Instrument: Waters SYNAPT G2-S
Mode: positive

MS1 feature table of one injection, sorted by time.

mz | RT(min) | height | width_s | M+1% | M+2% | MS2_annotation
1030.359 | 20.73 | 7.2e2 | 8 | 40 | - |
446.270 | 20.73 | 7.7e2 | 3 | - | - |
262.984 | 20.84 | 5.4e2 | 3 | - | - |
446.272 | 20.88 | 6.7e2 | 7 | - | - |
170.131 | 20.89 | 1.1e3 | 7 | - | - |
448.260 | 20.91 | 6.4e2 | 1 | - | - |
331.218 | 20.91 | 5.3e2 | 2 | - | - |
262.985 | 20.92 | 5.9e2 | 10 | - | - |
299.344 | 20.93 | 5.6e2 | 2 | - | - |
240.235 | 20.94 | 5.2e2 | 1 | - | - |
504.327 | 20.96 | 6.0e2 | 6 | - | - |
491.283 | 20.98 | 1.3e3 | 13 | - | - |
1030.367 | 20.98 | 5.3e2 | 3 | - | - |
559.334 | 21.00 | 6.7e2 | 6 | - | - |
331.218 | 21.01 | 6.9e2 | 3 | - | - |
1030.366 | 21.06 | 7.2e2 | 2 | - | - |
503.429 | 21.08 | 6.6e2 | 3 | - | - |
329.253 | 21.09 | 1.1e3 | 5 | - | - |
332.334 | 21.10 | 6.9e3 | 99 | - | - |
894.231 | 21.10 | 5.3e2 | 1 | - | - |
1030.372 | 21.11 | 8.0e2 | 1 | - | - |
300.293 | 21.12 | 5.1e2 | 2 | - | - |
301.286 | 21.17 | 5.6e2 | 3 | - | - |
448.258 | 21.17 | 5.8e2 | 4 | - | - |
363.314 | 21.19 | 8.3e2 | 9 | - | - |
363.312 | 21.27 | 7.5e2 | 4 | - | - |
285.337 | 21.27 | 1.2e3 | 12 | - | - |
1031.361 | 21.27 | 5.6e2 | 5 | 31 | - |
333.337 | 21.28 | 1.9e3 | 52 | - | - |
446.271 | 21.30 | 7.1e2 | 3 | - | - |
556.447 | 21.32 | 5.2e2 | 9 | - | - |
512.419 | 21.32 | 6.2e2 | 7 | - | - |
1031.362 | 21.33 | 6.3e2 | 4 | 45 | - |
559.332 | 21.36 | 6.2e2 | 2 | - | - |
301.288 | 21.42 | 5.5e2 | 3 | - | - |
505.273 | 21.43 | 5.5e2 | 2 | 41 | - |
1031.352 | 21.43 | 6.1e2 | 1 | - | - |
1030.375 | 21.43 | 5.6e2 | 2 | - | - |
325.361 | 21.44 | 7.5e2 | 1 | - | - |
950.294 | 21.46 | 8.6e2 | 14 | - | - |
559.333 | 21.46 | 5.7e2 | 8 | - | - |
331.217 | 21.47 | 6.2e2 | 3 | - | - |
299.345 | 21.51 | 6.5e2 | 8 | - | - |
504.331 | 21.51 | 5.6e2 | 5 | - | - |
600.476 | 21.52 | 6.6e2 | 1 | - | - |
896.241 | 21.56 | 8.0e2 | 2 | - | - |
950.304 | 21.56 | 5.2e2 | 5 | - | - |
291.140 | 21.56 | 1.2e3 | 8 | - | - |
267.175 | 21.58 | 7.4e2 | 2 | - | - |
211.112 | 21.59 | 6.4e2 | 5 | - | - |
331.216 | 21.59 | 6.4e2 | 3 | 37 | - |
98.986 | 21.60 | 7.8e2 | 3 | - | - |
155.048 | 21.60 | 5.8e2 | 5 | - | - |
59.062 | 21.61 | 7.3e2 | 1 | - | - |
1031.371 | 21.65 | 5.6e2 | 2 | - | - |
805.545 | 21.65 | 7.2e2 | 9 | - | - |
446.272 | 21.66 | 7.7e2 | 6 | - | - |
559.334 | 21.70 | 8.5e2 | 8 | - | - |
337.289 | 21.71 | 5.2e2 | 6 | - | - |
917.218 | 21.76 | 8.3e2 | 11 | - | - |
331.218 | 21.76 | 7.5e2 | 1 | - | - |
1031.361 | 21.77 | 9.9e2 | 7 | - | - |
932.181 | 21.79 | 1.4e3 | 17 | 39 | - |
299.342 | 21.80 | 5.6e2 | 2 | - | - |
333.338 | 21.80 | 1.4e3 | 19 | - | - |
503.428 | 21.80 | 5.8e2 | 10 | - | - |
448.258 | 21.80 | 5.6e2 | 2 | - | - |
491.282 | 21.81 | 1.5e3 | 64 | - | - |
805.547 | 21.81 | 8.2e2 | 2 | - | - |
896.248 | 21.82 | 1.0e3 | 2 | - | - |
950.302 | 21.83 | 7.2e2 | 3 | - | - |
917.220 | 21.83 | 7.0e2 | 4 | - | - |
466.595 | 21.84 | 5.3e2 | 3 | - | - |
492.284 | 21.84 | 5.8e2 | 3 | - | - |
556.447 | 21.85 | 5.5e2 | 7 | - | - |
761.523 | 21.85 | 8.5e2 | 6 | - | - |
301.288 | 21.85 | 5.2e2 | 3 | - | - |
896.236 | 21.85 | 2.2e3 | 26 | - | - |
504.329 | 21.86 | 6.3e2 | 11 | - | - |
897.243 | 21.86 | 6.3e2 | 8 | - | - |
342.727 | 21.87 | 5.3e2 | 2 | - | - |
894.234 | 21.87 | 1.6e4 | 38 | - | - | C29H51N7O17P3S+
761.532 | 21.87 | 7.3e2 | 3 | - | - |
933.186 | 21.90 | 6.3e2 | 2 | 43 | - |
556.447 | 21.90 | 6.2e2 | 3 | 30 | - |
446.272 | 21.91 | 1.0e3 | 12 | - | - |
325.361 | 21.91 | 5.7e2 | 8 | - | - |
896.252 | 21.91 | 6.6e2 | 2 | - | - |
762.526 | 21.93 | 6.6e2 | 1 | - | - |
895.237 | 21.93 | 5.7e3 | 34 | - | - |
760.539 | 21.94 | 5.4e2 | 7 | - | - |
950.287 | 21.94 | 5.7e2 | 2 | - | - |
916.215 | 21.94 | 2.0e3 | 26 | - | - |
170.131 | 21.94 | 1.0e3 | 26 | - | - |
331.216 | 21.94 | 7.4e2 | 2 | - | - |
896.221 | 21.95 | 7.9e2 | 2 | 26 | - |
805.545 | 21.95 | 6.3e2 | 2 | - | - |
503.427 | 22.00 | 6.4e2 | 4 | - | - |
161.062 | 22.01 | 6.9e2 | 2 | - | - |
897.226 | 22.01 | 5.1e2 | 1 | - | - |
